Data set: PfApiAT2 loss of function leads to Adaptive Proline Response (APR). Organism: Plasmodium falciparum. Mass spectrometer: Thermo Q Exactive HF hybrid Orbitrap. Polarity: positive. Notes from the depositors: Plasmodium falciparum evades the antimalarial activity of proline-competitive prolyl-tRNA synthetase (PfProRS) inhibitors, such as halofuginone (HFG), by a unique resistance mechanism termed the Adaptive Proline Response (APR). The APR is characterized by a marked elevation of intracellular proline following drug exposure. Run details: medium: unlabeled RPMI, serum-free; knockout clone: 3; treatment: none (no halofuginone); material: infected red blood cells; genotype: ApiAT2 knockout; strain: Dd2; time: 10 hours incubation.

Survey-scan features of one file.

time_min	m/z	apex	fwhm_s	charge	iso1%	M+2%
6.21	144.138	3.5e5	21	-	-	-
6.21	490.279	5.9e5	5	1	34	10
6.21	530.324	3.0e5	3	1	35	-
6.21	102.128	1.8e6	2	-	-	-
6.21	300.325	3.1e5	21	-	-	-
6.21	214.100	2.8e5	2	-	-	-
6.22	126.022	3.3e5	6	-	-	-
6.22	214.079	3.0e5	9	-	-	-
6.23	660.484	5.0e5	3	1	16	-
6.23	580.364	3.2e5	3	-	-	-
6.24	144.982	2.9e6	12	-	-	-
6.24	659.481	1.5e6	3	2	95	-
6.24	579.361	1.4e6	3	2	65	-
6.24	528.308	3.9e5	3	1	38	-
6.24	131.163	1.1e6	1	-	-	-
6.24	461.290	5.2e5	3	2	36	-
6.24	187.218	3.4e5	3	-	-	-
6.24	149.023	2.8e5	60	-	-	-
6.25	186.213	7.3e5	11	-	-	-
6.25	502.292	1.0e6	3	1	27	-
6.25	356.242	6.0e5	5	1	23	-
6.26	147.076	7.6e5	1	-	-	-
6.26	675.919	5.5e5	5	2	42	-
6.27	131.162	1.1e6	2	-	-	-
6.27	341.352	3.4e5	4	1	24	-
6.28	163.133	1.8e6	64	-	-	-
6.28	675.417	7.2e5	4	-	-	-
6.28	272.258	3.5e5	8	-	-	-
6.28	186.213	6.5e5	6	-	-	-
6.28	480.308	4.7e5	3	1	33	-
6.29	101.071	7.8e5	32	-	-	-
6.29	140.143	3.6e5	6	1	11	-
6.29	187.218	3.3e5	3	-	-	-
6.29	114.092	3.7e5	38	-	-	-
6.30	645.465	6.8e5	4	2	63	-
6.32	214.100	2.6e5	8	-	-	-
6.32	102.128	2.4e6	2	-	-	-
6.32	108.081	6.2e5	4	-	-	-
6.32	104.107	3.5e5	2	-	-	-
6.32	172.956	2.6e5	2	-	-	-
